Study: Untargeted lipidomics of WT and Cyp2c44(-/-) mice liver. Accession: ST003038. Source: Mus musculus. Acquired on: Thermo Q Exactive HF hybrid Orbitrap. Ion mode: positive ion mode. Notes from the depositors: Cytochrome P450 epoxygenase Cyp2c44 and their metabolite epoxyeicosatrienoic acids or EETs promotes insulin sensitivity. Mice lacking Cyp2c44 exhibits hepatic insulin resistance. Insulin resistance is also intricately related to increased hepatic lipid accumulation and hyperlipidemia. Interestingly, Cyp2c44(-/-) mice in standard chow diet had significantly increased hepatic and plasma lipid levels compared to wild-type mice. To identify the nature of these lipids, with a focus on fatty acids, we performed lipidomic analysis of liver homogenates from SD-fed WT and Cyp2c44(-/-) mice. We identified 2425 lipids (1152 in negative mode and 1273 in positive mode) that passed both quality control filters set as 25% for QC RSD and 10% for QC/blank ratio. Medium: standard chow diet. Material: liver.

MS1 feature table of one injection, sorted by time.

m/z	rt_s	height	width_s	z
892.5333	345	1.3e6	4	-
722.4626	345	1.2e6	8	-
688.3824	345	1.1e6	5	-
1300.0377	345	9.7e5	13	-
397.1836	345	9.2e5	4	-
353.1574	345	9.2e5	4	-
1559.8447	345	9.0e5	11	-
680.3912	346	5.8e6	4	-
658.4104	346	5.8e6	5	1
606.3971	346	2.7e6	4	-
566.3461	346	2.2e6	5	-
704.4879	346	1.9e6	4	1
476.3950	346	1.9e6	4	1
468.4046	346	1.5e6	7	-
662.4034	346	1.4e6	7	1
676.4192	346	1.3e6	5	-
522.3190	346	1.1e6	6	-
634.4093	346	1.1e6	6	-
732.4466	346	1.1e6	5	-
320.2588	346	1.0e6	6	-
582.3407	346	1.0e6	4	-
574.4045	347	6.5e6	4	1
506.3244	347	3.3e6	5	1
648.4224	347	1.7e6	10	1
437.3622	347	1.4e6	12	-
311.2582	347	1.2e6	7	-
438.2979	348	5.8e6	5	1
420.3831	348	2.2e6	4	-
654.4355	348	1.6e6	4	-
315.2533	348	1.1e6	4	-
692.4152	348	1.0e6	6	-
468.3085	349	2.8e6	8	1
412.3783	349	1.0e6	11	-
583.3244	350	9.6e6	5	1
618.3622	350	8.6e6	4	1
482.4206	350	2.4e6	7	1
341.3052	350	1.4e6	7	-
438.3790	350	9.7e5	7	-
328.2847	350	9.4e5	9	-
604.3617	351	3.7e6	4	1
814.5250	351	2.5e6	5	1
738.4931	351	2.0e6	4	-
442.3889	352	3.6e6	8	1
339.3260	352	2.7e6	5	-
313.2739	352	2.4e6	11	1
409.3678	352	1.4e6	9	-
664.4196	352	1.4e6	6	-
636.4268	353	5.6e6	6	1
356.3525	353	2.7e6	5	-
426.3571	353	1.6e6	6	1
425.3626	353	1.4e6	7	-
330.3004	353	1.4e6	18	-
456.3322	353	1.1e6	8	-
650.4213	353	1.1e6	6	-
748.4777	354	6.8e6	7	1
682.4066	354	5.0e6	4	1
440.3138	354	3.7e6	5	1
476.3161	354	3.2e6	4	-
658.4087	354	3.0e6	5	1
512.4306	354	2.3e6	18	-
452.4212	354	2.3e6	5	-
346.2777	354	2.3e6	4	-
610.3359	354	2.2e6	9	1
290.1598	354	1.9e6	59	-
486.4150	354	1.7e6	15	1
616.3615	354	1.6e6	7	-
336.2018	354	1.6e6	50	-
312.3628	354	1.5e6	4	-
380.2280	354	1.1e6	50	-
716.4508	354	9.7e5	10	1
770.4602	355	4.7e6	5	1
461.3605	355	4.1e6	5	1
439.3784	355	3.8e6	6	1
536.3709	355	3.8e6	5	1
716.3997	355	2.5e6	8	1
251.0468	355	2.5e6	12	1
556.3985	355	2.4e6	4	1
491.3709	355	1.8e6	5	-
300.2537	355	1.7e6	5	-
392.2280	355	1.6e6	50	-
608.3928	355	1.4e6	7	1
694.4654	355	1.1e6	8	1
353.1575	355	1.1e6	4	-
477.3347	355	1.0e6	4	-
341.1577	355	1.0e6	4	-
397.1837	355	1.0e6	4	-
217.0183	355	9.0e5	4	-
408.2932	356	8.1e6	5	1
358.3683	356	3.7e6	5	1
934.5312	356	2.0e6	39	1
699.3724	356	1.7e6	7	1
630.3770	356	1.3e6	6	-
692.4511	356	1.2e6	9	1
464.3136	356	1.1e6	6	1
320.2068	356	9.8e5	60	-
393.3727	357	5.1e6	5	-
411.3832	357	3.0e6	5	-
285.2214	358	3.3e6	5	-
475.2605	358	1.9e6	4	-
772.4762	358	1.3e6	8	1
624.3509	358	1.1e6	6	1
350.3264	358	9.3e5	10	-
408.2303	359	3.8e6	11	1
536.3339	359	3.1e6	5	-
495.4624	359	3.1e6	5	1
317.2474	359	1.2e6	9	-
438.3790	359	1.0e6	4	-
355.2838	359	9.4e5	27	-
678.4632	360	1.8e6	4	-
814.4394	360	1.5e6	4	1
351.3255	361	7.5e6	6	1
1239.8088	361	5.3e6	6	1
446.3984	361	1.7e6	4	-
620.6944	361	1.5e6	4	-
466.3290	361	1.4e6	5	-
782.4835	361	1.1e6	6	1
513.3182	362	1.9e6	4	-
394.3526	362	9.0e5	4	-
494.3240	363	9.5e5	4	-
426.3937	364	7.9e6	6	1
694.4300	364	1.1e6	6	-
672.4225	365	7.7e6	5	-
668.4085	365	6.0e6	4	1
322.2716	366	8.5e6	3	-
202.2163	366	5.2e6	49	-
440.3720	366	3.5e6	3	-
464.3136	366	2.3e6	3	-
410.3734	366	1.3e6	8	-
295.1152	366	1.0e6	8	-
636.4054	367	3.8e6	5	1
706.4301	367	2.8e6	9	-
442.3309	367	2.4e6	3	-
438.3928	367	2.4e6	5	-
521.4158	367	1.7e6	5	-
910.5352	367	1.5e6	7	1
708.4790	367	1.2e6	3	-
411.1993	367	9.8e5	6	-
454.3883	368	6.9e6	4	1
902.5408	368	6.5e6	4	1
676.4554	368	5.8e6	5	1
496.3399	368	5.6e6	5	1
444.4044	368	5.5e6	7	1
664.4185	368	5.0e6	3	1
732.4459	368	3.7e6	5	1
854.5563	368	3.7e6	10	1
678.4349	368	3.7e6	4	1
868.5347	368	3.6e6	6	1
650.4042	368	3.2e6	4	-
828.5022	368	2.9e6	5	1
660.4242	368	2.7e6	3	-
500.4298	368	2.5e6	11	1
494.3613	368	2.4e6	3	-
994.5502	368	2.4e6	12	1
772.4774	368	2.4e6	5	1
886.5458	368	2.2e6	6	1
496.3759	368	2.2e6	4	1
778.4876	368	2.1e6	4	1
526.4462	368	2.0e6	13	1
556.4588	368	1.9e6	5	-
966.5195	368	1.9e6	12	1
764.4740	368	1.8e6	4	-
570.4742	368	1.7e6	10	-
862.5478	368	1.7e6	10	1
814.5233	368	1.6e6	6	1
952.5028	368	1.5e6	8	1
580.3602	368	1.5e6	8	-
676.3836	368	1.5e6	4	-
758.4608	368	1.5e6	5	-
528.4260	368	1.5e6	14	-
740.4366	368	1.3e6	4	-
351.2294	368	1.3e6	3	-
892.4839	368	1.2e6	11	-
726.4203	368	1.2e6	6	-
720.4466	368	1.1e6	6	-
522.3537	368	1.1e6	4	-
455.2240	368	1.1e6	6	-
654.3993	368	1.1e6	5	-
598.5054	368	1.1e6	16	-
672.3867	368	1.1e6	4	-
420.2589	368	1.1e6	59	-
608.4266	368	9.7e5	3	-
586.4682	368	9.7e5	34	-
563.4296	368	9.6e5	6	-
568.4581	368	9.5e5	33	-
860.4900	368	9.4e5	18	-
509.4186	368	9.3e5	9	-
331.2268	368	9.0e6	4	-
870.5508	368	8.4e6	5	1
450.2975	368	5.4e6	3	-
381.2972	368	5.4e6	4	-
396.3946	368	5.3e6	8	1
303.2319	368	5.1e6	5	1
846.5516	368	3.5e6	4	-
428.3160	368	3.2e6	4	1
852.5406	368	3.1e6	9	1
284.2583	368	2.7e6	3	-
286.2295	368	2.4e6	4	-
884.5299	368	2.3e6	6	1
746.4612	368	2.3e6	4	-
924.5227	368	2.2e6	6	1
662.4040	368	1.9e6	4	-
812.5073	368	1.9e6	5	-
894.5463	368	1.9e6	6	1
844.5364	368	1.9e6	8	1
430.3900	368	1.9e6	4	-
491.3693	368	1.8e6	5	-
876.5344	368	1.8e6	8	1
848.5663	368	1.6e6	12	1
690.4315	368	1.5e6	4	-
690.3984	368	1.5e6	6	-
397.1828	368	1.4e6	6	-
760.4762	368	1.4e6	5	-
505.3857	368	1.4e6	6	-
348.2016	368	1.4e6	58	-
403.3181	368	1.3e6	4	-
700.4178	368	1.3e6	5	-
514.4453	368	1.3e6	13	-
692.4491	368	1.2e6	5	-
341.1571	368	1.2e6	8	-
481.4251	368	1.2e6	7	-
339.1416	368	1.2e6	7	-
866.5191	368	1.2e6	6	-
676.4195	368	1.1e6	5	-
754.4282	368	1.1e6	5	-
449.3599	368	1.1e6	8	-
826.4855	368	1.1e6	7	-
896.5686	368	1.1e6	11	-
682.4046	368	1.1e6	3	-
718.4296	368	1.0e6	5	-
519.4024	368	1.0e6	6	-
399.1994	368	1.0e6	7	-
413.1773	368	1.0e6	4	-
908.5268	368	1.0e6	5	-
688.4179	368	9.9e5	6	-
463.4138	368	9.9e5	5	-
820.5383	368	9.5e5	3	-
704.4133	368	9.5e5	4	-
812.5462	368	9.4e5	9	-
540.4631	368	9.2e5	30	-
415.1943	368	9.2e5	5	-
369.1518	368	9.2e5	5	-
535.3967	368	9.1e5	9	-
550.3861	369	7.4e6	5	1
572.3688	369	5.6e6	3	-
466.3882	369	3.5e6	4	-
892.5322	369	3.1e6	6	1
403.2819	369	3.0e6	4	-
518.3216	369	1.8e6	6	1
634.3903	369	1.8e6	4	-
900.5244	369	1.4e6	8	1
547.4336	369	9.3e5	4	-
287.2370	370	6.3e6	4	-
554.1759	370	3.1e6	3	-
381.3358	370	2.4e6	7	-
542.4774	370	1.8e6	8	1
203.2233	370	1.1e6	10	-
468.4401	370	1.1e6	14	-
660.3863	370	1.0e6	5	-
624.3874	371	3.2e6	4	-
334.1861	371	2.5e6	60	-
458.3837	371	2.3e6	11	1
451.3771	371	1.1e6	10	-
814.4409	371	9.1e5	4	-
347.2944	372	3.9e6	5	-
688.4555	372	3.7e6	5	1
698.4403	372	3.5e6	5	1
638.4034	372	3.0e6	5	1
878.5420	372	2.7e6	12	-
702.4344	372	1.1e6	8	1
658.3658	373	4.2e6	5	1
632.4109	373	2.3e6	5	1
422.4102	373	2.0e6	11	-
802.5244	373	1.3e6	4	-
540.3272	373	1.1e6	4	-
326.3054	374	5.9e6	6	1
285.2213	374	3.7e6	9	1
716.4505	374	2.3e6	11	1
408.3943	374	1.6e6	6	-
496.4363	374	1.1e6	15	-
722.4613	374	1.0e6	5	-
572.4878	374	9.0e5	12	-
472.3993	375	5.1e6	4	1
421.3673	375	3.0e6	7	-
442.3886	375	2.7e6	6	-
383.3515	375	2.4e6	4	-
341.3049	375	2.2e6	5	-
400.3781	375	2.1e6	4	-
808.5704	375	1.9e6	5	-
696.4459	376	7.9e6	5	1
790.5234	376	7.5e6	4	1
710.4604	376	6.1e6	4	1
1005.6883	376	4.3e6	4	1
436.3548	376	2.4e6	4	-
1131.7542	377	3.3e6	4	-
700.4558	377	2.2e6	4	-
875.5158	377	1.1e6	8	-
261.9288	378	1.2e6	5	-
706.5028	379	4.8e6	5	1
527.3565	379	4.3e6	6	-
1571.0931	379	2.1e6	4	1
522.4024	379	1.8e6	5	-
506.3586	379	1.7e6	5	1
662.5723	379	9.4e5	153	-
440.4089	380	6.4e6	8	1
1069.7146	380	4.2e6	4	1
423.3824	380	3.2e6	9	-
524.5797	380	2.8e6	5	-
422.3980	380	1.9e6	4	-
725.5802	380	1.2e6	6	1
1058.7209	380	1.0e6	4	-
828.5400	381	7.3e6	5	1
718.3991	381	5.2e6	4	1
472.3995	381	5.0e6	5	1
1073.7488	381	4.5e6	4	-
1145.7716	381	4.4e6	5	1
468.4036	381	4.1e6	5	-
507.4615	381	2.8e6	4	-
758.4590	382	5.8e6	5	1
630.3742	382	4.8e6	5	1
498.4141	382	2.9e6	6	1
704.4497	382	2.4e6	5	-
660.3629	382	2.3e6	4	-
690.4330	382	2.2e6	5	-
322.2740	382	2.2e6	5	-
850.5225	382	2.1e6	4	1
660.4225	382	1.6e6	7	-
760.4754	382	1.6e6	8	1
924.5218	382	1.3e6	3	-
736.4769	383	7.9e6	6	1
876.5356	383	1.5e6	4	-
722.4977	383	1.4e6	4	-
424.3412	383	1.1e6	5	-
416.3726	383	1.1e6	4	-
874.5212	383	9.1e5	4	-
654.3992	384	3.9e6	5	1
712.4559	384	3.5e6	5	1
532.3362	384	3.4e6	5	-
668.4145	384	2.4e6	5	1
748.4791	384	1.6e6	4	-
451.3774	384	1.4e6	5	-
656.4081	384	1.4e6	3	-
440.3372	384	1.2e6	5	-
618.3772	384	1.1e6	4	-
604.3610	384	1.1e6	4	-
592.3597	384	9.0e5	7	-
510.3551	385	7.1e6	4	1
453.3933	385	4.2e6	9	1
470.4204	385	4.0e6	10	-
1005.6887	385	2.1e6	5	1
770.5350	385	1.2e6	6	1
372.3101	385	1.2e6	5	-
495.4394	385	1.0e6	7	-
1444.9555	386	7.1e6	5	1
464.3118	386	3.0e6	8	-
482.1200	386	1.5e6	5	-
386.3631	386	1.0e6	4	-
664.4555	387	5.1e6	6	1
481.2476	389	8.3e6	2	-
447.3080	389	2.7e6	5	-
672.3862	389	2.7e6	3	-
442.3519	389	1.7e6	5	-
552.4026	389	1.6e6	4	-
900.5230	389	1.6e6	7	-
774.4929	389	8.5e6	6	1
878.5428	389	7.8e6	9	1
634.4078	389	7.4e6	3	-
463.3031	389	5.7e6	5	-
419.3496	389	5.3e6	4	1
379.2819	389	4.6e6	2	-
638.4037	389	4.3e6	4	1
786.4933	389	3.9e6	6	1
658.4073	389	3.7e6	4	-
393.2613	389	3.3e6	4	-
442.3888	389	2.9e6	5	1
475.3760	389	2.5e6	5	-
822.5516	389	2.3e6	3	-
520.2794	389	2.3e6	5	-
481.3131	389	2.3e6	5	-
388.3055	389	1.9e6	3	-
875.5150	389	1.8e6	5	-
533.4178	389	1.5e6	6	-
860.5404	389	1.1e6	8	-
550.3864	390	9.3e6	5	1
652.4193	390	8.7e6	5	1
666.4343	390	8.4e6	5	1
414.3942	390	5.2e6	4	-
397.3675	390	5.0e6	3	-
369.2402	390	4.9e6	4	-
798.5295	390	4.9e6	4	1
576.4031	390	4.9e6	4	1
796.5140	390	4.6e6	5	1
838.5615	390	4.3e6	5	1
683.5447	390	3.9e6	4	1
458.3473	390	3.7e6	5	1
896.5676	390	3.5e6	5	1
432.3320	390	3.5e6	4	1
285.2214	390	3.4e6	4	-
666.4707	390	3.4e6	3	-
898.5829	390	3.1e6	5	1
680.4506	390	3.1e6	5	1
